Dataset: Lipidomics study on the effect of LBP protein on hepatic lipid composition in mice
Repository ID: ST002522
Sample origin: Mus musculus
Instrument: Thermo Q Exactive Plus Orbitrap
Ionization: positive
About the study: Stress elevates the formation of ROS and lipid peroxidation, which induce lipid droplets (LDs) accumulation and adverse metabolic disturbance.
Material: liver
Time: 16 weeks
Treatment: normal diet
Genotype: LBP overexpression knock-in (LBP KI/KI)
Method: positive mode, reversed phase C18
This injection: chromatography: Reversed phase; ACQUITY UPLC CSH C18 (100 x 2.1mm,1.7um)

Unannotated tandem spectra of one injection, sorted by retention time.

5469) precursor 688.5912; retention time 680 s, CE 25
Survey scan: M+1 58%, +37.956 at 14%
| m/z | rel. int. |
|---|---|
| 102.1286 | 85 |
| 133.0870 | 50 |
| 189.1713 | 33 |
| 225.1235 | 38 |
| 241.0941 | 47 |
| 284.9738 | 35 |
| 361.0278 | 100 |
| 361.7366 | 40 |
| 362.0246 | 41 |
| 442.2367 | 44 |
| 495.4013 | 61 |
| 505.1687 | 42 |
| 566.3039 | 39 |
| 653.2105 | 37 |

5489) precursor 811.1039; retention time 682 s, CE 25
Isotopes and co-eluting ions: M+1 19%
| m/z | rel. int. |
|---|---|
| 86.0973 | 27 |
| 90.0640 | 3 |
| 95.0864 | 2 |
| 109.1019 | 2 |
| 146.9823 | 100 |
| 184.0740 | 7 |
| 265.2537 | 2 |
| 467.2552 | 5 |
| 605.5527 | 38 |
| 627.5344 | 99 |
| 751.5269 | 70 |

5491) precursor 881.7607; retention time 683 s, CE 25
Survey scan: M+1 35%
| m/z | rel. int. |
|---|---|
| 86.0972 | 3 |
| 97.9705 | 4 |
| 146.9822 | 6 |
| 164.9217 | 2 |
| 230.0326 | 2 |
| 394.1259 | 1 |
| 442.0592 | 1 |
| 577.5226 | 4 |
| 579.5322 | 3 |
| 580.5399 | 3 |
| 599.5014 | 9 |
| 603.5350 | 3 |
| 607.5733 | 2 |
| 608.5729 | 4 |
| 625.5189 | 4 |
| 627.5313 | 2 |
| 630.5439 | 2 |
| 702.2023 | 1 |
| 751.5392 | 3 |
| 754.5357 | 3 |
| 794.4813 | 2 |
| 813.6208 | 8 |
| 881.7584 | 100 |

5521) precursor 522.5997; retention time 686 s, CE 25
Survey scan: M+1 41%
| m/z | rel. int. |
|---|---|
| 130.6438 | 1 |
| 522.5994 | 100 |

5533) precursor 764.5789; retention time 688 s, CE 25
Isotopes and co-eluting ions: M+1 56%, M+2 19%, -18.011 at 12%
| m/z | rel. int. |
|---|---|
| 102.1286 | 100 |
| 129.0747 | 2 |
| 184.0744 | 8 |
| 241.2256 | 3 |
| 279.9606 | 2 |
| 369.0884 | 2 |
| 623.5067 | 6 |
| 666.4406 | 2 |

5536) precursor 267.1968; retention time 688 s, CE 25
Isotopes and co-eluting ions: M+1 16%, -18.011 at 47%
| m/z | rel. int. |
|---|---|
| 81.0707 | 28 |
| 83.0862 | 10 |
| 85.1020 | 12 |
| 95.0864 | 35 |
| 97.1016 | 10 |
| 107.0866 | 12 |
| 109.1016 | 18 |
| 113.0971 | 12 |
| 119.0860 | 15 |
| 121.1017 | 12 |
| 123.0808 | 12 |
| 123.1174 | 12 |
| 133.1018 | 19 |
| 135.1177 | 12 |
| 137.0969 | 13 |
| 147.1175 | 17 |
| 151.1120 | 15 |
| 157.1033 | 10 |
| 171.1180 | 9 |
| 203.1804 | 12 |
| 207.1750 | 9 |
| 221.1907 | 27 |
| 231.1760 | 11 |
| 239.2021 | 18 |
| 249.1537 | 10 |
| 249.1864 | 86 |
| 249.2145 | 13 |
| 267.1939 | 100 |

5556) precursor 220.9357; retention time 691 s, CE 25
| m/z | rel. int. |
|---|---|
| 81.0708 | 2 |
| 90.9775 | 100 |
| 95.0865 | 3 |
| 161.1332 | 2 |
| 175.1129 | 3 |
| 203.1078 | 3 |
| 203.1442 | 2 |
| 203.1805 | 3 |
| 206.1629 | 3 |

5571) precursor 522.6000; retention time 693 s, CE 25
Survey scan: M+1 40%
| m/z | rel. int. |
|---|---|
| 130.6439 | 1 |
| 522.5994 | 100 |

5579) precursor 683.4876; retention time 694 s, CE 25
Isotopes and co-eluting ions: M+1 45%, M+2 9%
| m/z | rel. int. |
|---|---|
| 90.9775 | 3 |
| 229.1991 | 2 |
| 615.3823 | 3 |
| 615.4992 | 100 |
| 615.6178 | 3 |

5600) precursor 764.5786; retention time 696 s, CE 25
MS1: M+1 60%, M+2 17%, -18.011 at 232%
| m/z | rel. int. |
|---|---|
| 102.1286 | 100 |
| 110.9206 | 3 |
| 140.8385 | 3 |
| 144.8776 | 3 |
| 154.1471 | 3 |
| 167.9798 | 3 |
| 184.0732 | 6 |
| 185.0780 | 3 |
| 194.9796 | 3 |
| 201.2514 | 3 |
| 623.5009 | 9 |

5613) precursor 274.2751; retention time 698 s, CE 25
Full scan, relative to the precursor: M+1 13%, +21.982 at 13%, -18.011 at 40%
| m/z | rel. int. |
|---|---|
| 80.8888 | 1 |
| 90.9771 | 2 |
| 110.9213 | 1 |
| 144.8822 | 1 |
| 193.1223 | 1 |
| 211.1346 | 2 |
| 239.1286 | 3 |
| 256.2649 | 2 |
| 274.2747 | 100 |

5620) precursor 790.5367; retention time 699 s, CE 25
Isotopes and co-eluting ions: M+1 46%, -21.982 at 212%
| m/z | rel. int. |
|---|---|
| 124.1025 | 1 |
| 124.9378 | 1 |
| 167.9799 | 6 |
| 184.0740 | 16 |
| 185.0774 | 3 |
| 185.9906 | 3 |
| 327.2273 | 1 |
| 329.2425 | 2 |
| 441.2392 | 5 |
| 443.2555 | 3 |
| 485.8866 | 1 |
| 506.2647 | 7 |
| 508.2795 | 3 |
| 605.5533 | 5 |
| 649.5195 | 2 |
| 747.4860 | 4 |
| 790.5349 | 100 |

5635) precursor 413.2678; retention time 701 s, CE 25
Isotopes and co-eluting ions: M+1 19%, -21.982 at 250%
| m/z | rel. int. |
|---|---|
| 90.9776 | 6 |
| 301.1410 | 25 |
| 413.2666 | 100 |

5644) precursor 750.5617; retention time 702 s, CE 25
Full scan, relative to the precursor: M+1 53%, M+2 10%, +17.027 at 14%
| m/z | rel. int. |
|---|---|
| 88.1129 | 100 |
| 193.0824 | 5 |
| 288.0541 | 7 |
| 750.5675 | 10 |

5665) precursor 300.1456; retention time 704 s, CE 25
| m/z | rel. int. |
|---|---|
| 83.0862 | 1 |
| 89.0605 | 2 |
| 95.0865 | 2 |
| 123.1185 | 1 |
| 133.0860 | 2 |
| 152.9295 | 1 |
| 234.9617 | 1 |
| 238.0314 | 1 |
| 265.1809 | 2 |
| 265.2559 | 1 |
| 300.1454 | 100 |

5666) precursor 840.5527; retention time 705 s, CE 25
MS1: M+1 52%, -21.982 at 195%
| m/z | rel. int. |
|---|---|
| 86.0979 | 2 |
| 87.9455 | 2 |
| 167.9806 | 7 |
| 184.0745 | 27 |
| 185.9921 | 2 |
| 349.2150 | 3 |
| 463.2242 | 7 |
| 471.2902 | 3 |
| 528.1628 | 2 |
| 528.2498 | 7 |
| 536.3065 | 3 |
| 797.5068 | 5 |
| 840.5510 | 100 |

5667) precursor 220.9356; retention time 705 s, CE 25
| m/z | rel. int. |
|---|---|
| 81.0713 | 2 |
| 90.9776 | 100 |
| 133.1019 | 2 |
| 175.1495 | 2 |
| 203.1082 | 2 |
| 203.1805 | 3 |
| 206.1644 | 2 |

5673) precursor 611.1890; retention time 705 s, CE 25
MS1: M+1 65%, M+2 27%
| m/z | rel. int. |
|---|---|
| 91.0581 | 13 |
| 167.0562 | 11 |
| 221.0853 | 8 |
| 222.0866 | 3 |
| 223.9483 | 4 |
| 239.0962 | 30 |
| 240.0966 | 20 |
| 285.0097 | 22 |
| 286.0111 | 14 |
| 299.0620 | 24 |
| 300.0614 | 19 |
| 313.2748 | 13 |
| 337.2749 | 8 |
| 345.9792 | 4 |
| 355.0714 | 65 |
| 356.0719 | 100 |
| 373.0819 | 5 |
| 374.0808 | 10 |
| 415.0336 | 4 |
| 416.0362 | 7 |
| 418.9955 | 7 |
| 419.9957 | 11 |
| 490.0532 | 4 |
| 575.4984 | 7 |
| 611.1843 | 7 |

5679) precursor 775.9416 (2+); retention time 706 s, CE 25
| m/z | rel. int. |
|---|---|
| 86.2136 | 2 |
| 100.2579 | 2 |
| 100.2659 | 2 |
| 104.2748 | 2 |
| 132.9878 | 2 |
| 133.3091 | 3 |
| 137.0621 | 2 |
| 138.9104 | 2 |
| 149.2823 | 2 |
| 184.0749 | 4 |
| 242.0642 | 3 |
| 261.4411 | 2 |
| 352.0631 | 46 |
| 719.7480 | 2 |
| 741.0618 | 2 |
| 766.9368 | 7 |
| 775.9396 | 100 |
| 996.7384 | 4 |
| 1199.8151 | 60 |
| 1200.8354 | 2 |
| 1307.8053 | 2 |
| 1528.8737 | 5 |

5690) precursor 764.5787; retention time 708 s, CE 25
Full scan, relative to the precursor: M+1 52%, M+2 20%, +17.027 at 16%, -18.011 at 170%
| m/z | rel. int. |
|---|---|
| 102.1286 | 100 |
| 168.0332 | 2 |
| 184.0742 | 2 |
| 242.0624 | 3 |
| 443.9621 | 2 |
| 623.5103 | 4 |
| 672.1093 | 2 |

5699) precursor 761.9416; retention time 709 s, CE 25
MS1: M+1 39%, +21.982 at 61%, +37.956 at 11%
| m/z | rel. int. |
|---|---|
| 86.0973 | 4 |
| 125.0015 | 3 |
| 144.0663 | 3 |
| 184.0742 | 100 |
| 185.0777 | 5 |
| 186.0779 | 6 |
| 204.0878 | 4 |
| 264.2695 | 29 |
| 279.0390 | 3 |
| 299.0639 | 2 |
| 302.0580 | 6 |
| 303.0406 | 2 |
| 363.0587 | 5 |
| 381.0699 | 5 |
| 464.1081 | 4 |
| 497.8502 | 6 |
| 506.8528 | 2 |
| 566.1367 | 5 |
| 599.3892 | 25 |
| 608.3917 | 7 |

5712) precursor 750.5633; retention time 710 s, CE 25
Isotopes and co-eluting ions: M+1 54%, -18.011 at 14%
| m/z | rel. int. |
|---|---|
| 88.1130 | 100 |
| 95.0866 | 3 |
| 180.0972 | 3 |
| 283.1912 | 3 |
| 308.1917 | 3 |
| 363.0830 | 3 |

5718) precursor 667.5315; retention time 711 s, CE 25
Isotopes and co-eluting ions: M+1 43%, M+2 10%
| m/z | rel. int. |
|---|---|
| 102.1282 | 2 |
| 166.8763 | 1 |
| 230.0413 | 1 |
| 275.7604 | 1 |
| 329.2463 | 1 |
| 339.2922 | 2 |
| 361.2758 | 1 |
| 385.2758 | 1 |
| 471.0627 | 1 |
| 523.5302 | 1 |
| 543.5945 | 1 |
| 667.5286 | 100 |

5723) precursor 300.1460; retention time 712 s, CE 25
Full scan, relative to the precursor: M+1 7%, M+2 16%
| m/z | rel. int. |
|---|---|
| 75.0344 | 2 |
| 81.0704 | 1 |
| 95.0861 | 1 |
| 106.0659 | 1 |
| 133.0865 | 3 |
| 211.9466 | 1 |
| 229.8921 | 1 |
| 300.1456 | 100 |

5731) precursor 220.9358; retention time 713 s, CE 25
| m/z | rel. int. |
|---|---|
| 81.0707 | 2 |
| 90.9775 | 100 |
| 133.1019 | 2 |
| 175.1497 | 3 |
| 203.1446 | 2 |
| 203.1800 | 3 |
| 206.1639 | 4 |

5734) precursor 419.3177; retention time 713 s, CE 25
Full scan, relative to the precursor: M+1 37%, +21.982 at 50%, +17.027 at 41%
| m/z | rel. int. |
|---|---|
| 77.0473 | 13 |
| 85.1020 | 49 |
| 90.9774 | 47 |
| 149.0241 | 100 |
| 220.9368 | 14 |
| 282.9041 | 17 |
| 300.9173 | 11 |
| 350.9000 | 13 |

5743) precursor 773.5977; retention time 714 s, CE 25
| m/z | rel. int. |
|---|---|
| 86.0974 | 4 |
| 125.0005 | 2 |
| 184.0741 | 100 |
| 632.5723 | 8 |

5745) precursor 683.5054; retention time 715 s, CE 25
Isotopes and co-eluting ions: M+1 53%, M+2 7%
| m/z | rel. int. |
|---|---|
| 98.8866 | 79 |
| 144.8665 | 86 |
| 215.0994 | 81 |
| 312.3628 | 84 |
| 321.3420 | 82 |
| 335.3676 | 100 |
| 337.8460 | 86 |
| 353.2604 | 87 |
| 395.3451 | 80 |

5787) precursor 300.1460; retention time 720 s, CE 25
| m/z | rel. int. |
|---|---|
| 75.0385 | 1 |
| 75.9947 | 1 |
| 81.0708 | 2 |
| 89.0604 | 2 |
| 95.0860 | 1 |
| 143.0089 | 1 |
| 228.9915 | 1 |
| 265.1828 | 2 |
| 283.1808 | 1 |
| 300.1456 | 100 |

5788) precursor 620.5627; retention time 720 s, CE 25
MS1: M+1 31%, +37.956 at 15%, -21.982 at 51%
| m/z | rel. int. |
|---|---|
| 129.9146 | 1 |
| 606.0799 | 1 |
| 620.5620 | 100 |

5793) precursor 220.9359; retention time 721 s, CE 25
| m/z | rel. int. |
|---|---|
| 90.9776 | 100 |
| 95.0863 | 3 |
| 109.1014 | 2 |
| 121.1013 | 2 |
| 133.1018 | 2 |
| 203.1081 | 3 |
| 203.1804 | 3 |
| 206.1620 | 3 |

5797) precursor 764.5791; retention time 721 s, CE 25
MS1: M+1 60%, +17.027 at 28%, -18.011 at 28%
| m/z | rel. int. |
|---|---|
| 89.0633 | 3 |
| 102.1286 | 100 |
| 132.8675 | 3 |
| 202.9393 | 3 |
| 623.5040 | 4 |

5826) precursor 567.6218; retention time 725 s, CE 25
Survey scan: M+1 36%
| m/z | rel. int. |
|---|---|
| 88.1130 | 100 |
| 226.8977 | 5 |
| 480.5169 | 38 |

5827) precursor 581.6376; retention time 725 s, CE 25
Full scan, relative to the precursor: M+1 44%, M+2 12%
| m/z | rel. int. |
|---|---|
| 102.1286 | 100 |
| 480.5140 | 7 |

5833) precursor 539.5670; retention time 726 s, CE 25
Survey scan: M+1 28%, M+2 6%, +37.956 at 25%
| m/z | rel. int. |
|---|---|
| 167.0554 | 41 |
| 168.0558 | 31 |
| 240.0943 | 28 |
| 299.0628 | 55 |
| 300.0644 | 95 |
| 301.0618 | 100 |
| 302.0615 | 78 |
| 378.4016 | 29 |
| 418.0367 | 57 |
| 481.5165 | 77 |

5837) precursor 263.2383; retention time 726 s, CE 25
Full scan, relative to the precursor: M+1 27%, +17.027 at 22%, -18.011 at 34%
| m/z | rel. int. |
|---|---|
| 80.9487 | 10 |
| 81.0709 | 24 |
| 83.0863 | 8 |
| 93.0709 | 8 |
| 95.0864 | 34 |
| 97.1022 | 6 |
| 105.0706 | 7 |
| 107.0863 | 10 |
| 109.1023 | 19 |
| 119.0863 | 7 |
| 121.1018 | 12 |
| 123.1175 | 14 |
| 133.1021 | 14 |
| 135.1175 | 10 |
| 137.0965 | 6 |
| 137.1327 | 8 |
| 147.1178 | 9 |
| 149.1333 | 9 |
| 161.1334 | 11 |
| 163.1490 | 12 |
| 164.9215 | 16 |
| 165.1658 | 7 |
| 175.1493 | 11 |
| 189.1642 | 6 |
| 217.1961 | 8 |
| 245.1566 | 7 |
| 245.2276 | 57 |
| 263.2372 | 100 |

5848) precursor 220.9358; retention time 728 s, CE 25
| m/z | rel. int. |
|---|---|
| 81.0709 | 2 |
| 90.9775 | 100 |
| 95.0865 | 2 |
| 119.0865 | 2 |
| 161.0972 | 2 |
| 175.1125 | 3 |
| 175.1497 | 2 |
| 203.1072 | 3 |
| 203.1432 | 3 |
| 203.1802 | 3 |

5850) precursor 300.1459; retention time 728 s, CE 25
| m/z | rel. int. |
|---|---|
| 75.0340 | 2 |
| 81.0709 | 2 |
| 89.0605 | 3 |
| 106.0662 | 2 |
| 110.9226 | 1 |
| 111.0115 | 1 |
| 300.1456 | 100 |

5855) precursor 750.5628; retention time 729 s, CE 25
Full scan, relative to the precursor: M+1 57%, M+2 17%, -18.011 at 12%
| m/z | rel. int. |
|---|---|
| 85.9167 | 3 |
| 88.1130 | 100 |
| 108.9272 | 3 |
| 308.0341 | 3 |
| 487.4503 | 3 |
| 596.5518 | 3 |
| 710.7718 | 3 |
| 750.5579 | 5 |

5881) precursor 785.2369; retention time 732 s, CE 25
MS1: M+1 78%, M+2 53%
| m/z | rel. int. |
|---|---|
| 90.8676 | 10 |
| 184.0744 | 100 |
| 268.9390 | 9 |
| 291.0480 | 10 |
| 374.8647 | 10 |
| 687.5934 | 10 |

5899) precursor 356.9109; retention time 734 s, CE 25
| m/z | rel. int. |
|---|---|
| 90.9776 | 62 |
| 109.1021 | 8 |
| 174.8673 | 7 |
| 197.9080 | 7 |
| 210.2286 | 6 |
| 212.9259 | 7 |
| 220.9126 | 11 |
| 220.9357 | 100 |
| 265.2538 | 8 |
| 288.9231 | 40 |

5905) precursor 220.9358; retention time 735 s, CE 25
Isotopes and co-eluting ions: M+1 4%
| m/z | rel. int. |
|---|---|
| 90.9776 | 100 |
| 203.1447 | 2 |

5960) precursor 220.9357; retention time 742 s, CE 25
| m/z | rel. int. |
|---|---|
| 81.0709 | 2 |
| 90.9775 | 100 |
| 93.0703 | 3 |
| 133.1012 | 3 |
| 161.0963 | 3 |
| 161.1337 | 3 |
| 175.1123 | 3 |
| 175.1484 | 2 |
| 203.1801 | 4 |
| 206.1628 | 3 |

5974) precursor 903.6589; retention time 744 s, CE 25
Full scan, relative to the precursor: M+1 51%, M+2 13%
| m/z | rel. int. |
|---|---|
| 86.0974 | 14 |
| 146.9826 | 7 |
| 603.5380 | 7 |
| 612.6078 | 2 |
| 652.6032 | 100 |
| 776.5956 | 98 |
| 835.6696 | 86 |

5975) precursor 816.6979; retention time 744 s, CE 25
| m/z | rel. int. |
|---|---|
| 86.0974 | 5 |
| 125.0006 | 3 |
| 184.0742 | 100 |
| 185.0776 | 14 |
| 186.0785 | 9 |

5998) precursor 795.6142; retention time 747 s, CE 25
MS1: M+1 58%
| m/z | rel. int. |
|---|---|
| 184.0743 | 5 |
| 195.1005 | 5 |
| 282.1765 | 1 |
| 491.3719 | 2 |
| 493.3903 | 2 |
| 513.3582 | 9 |
| 515.3726 | 8 |
| 601.5210 | 3 |
| 623.5031 | 4 |
| 795.6139 | 100 |

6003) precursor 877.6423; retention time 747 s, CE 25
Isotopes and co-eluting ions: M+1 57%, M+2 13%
| m/z | rel. int. |
|---|---|
| 86.0963 | 13 |
| 89.9579 | 2 |
| 95.0853 | 2 |
| 146.9827 | 8 |
| 577.5212 | 12 |
| 578.5236 | 9 |
| 603.5362 | 6 |
| 604.5250 | 3 |
| 626.5876 | 95 |
| 750.5802 | 100 |
| 809.6543 | 90 |
| 859.5578 | 2 |

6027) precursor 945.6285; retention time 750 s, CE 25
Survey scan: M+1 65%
| m/z | rel. int. |
|---|---|
| 86.0975 | 16 |
| 89.9593 | 3 |
| 104.1077 | 4 |
| 146.9825 | 8 |
| 230.1033 | 2 |
| 313.9615 | 9 |
| 340.9502 | 3 |
| 368.1279 | 2 |
| 596.5699 | 2 |
| 626.5878 | 84 |
| 627.5895 | 3 |
| 750.5803 | 100 |
| 751.5724 | 3 |
| 809.6539 | 87 |
| 877.6342 | 3 |
| 899.5430 | 8 |

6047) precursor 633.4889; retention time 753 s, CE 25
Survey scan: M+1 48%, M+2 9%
| m/z | rel. int. |
|---|---|
| 85.9339 | 37 |
| 158.0489 | 40 |
| 511.0919 | 38 |
| 519.0670 | 40 |
| 633.4971 | 100 |

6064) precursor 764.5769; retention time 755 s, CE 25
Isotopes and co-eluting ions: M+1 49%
| m/z | rel. int. |
|---|---|
| 102.1286 | 100 |
| 131.0746 | 3 |
| 142.9390 | 5 |
| 575.5056 | 3 |
| 644.5350 | 13 |
| 707.3799 | 3 |

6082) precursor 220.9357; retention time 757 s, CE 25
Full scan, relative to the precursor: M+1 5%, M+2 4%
| m/z | rel. int. |
|---|---|
| 81.0706 | 3 |
| 90.9776 | 100 |
| 109.1019 | 3 |
| 119.0860 | 3 |
| 203.1799 | 2 |
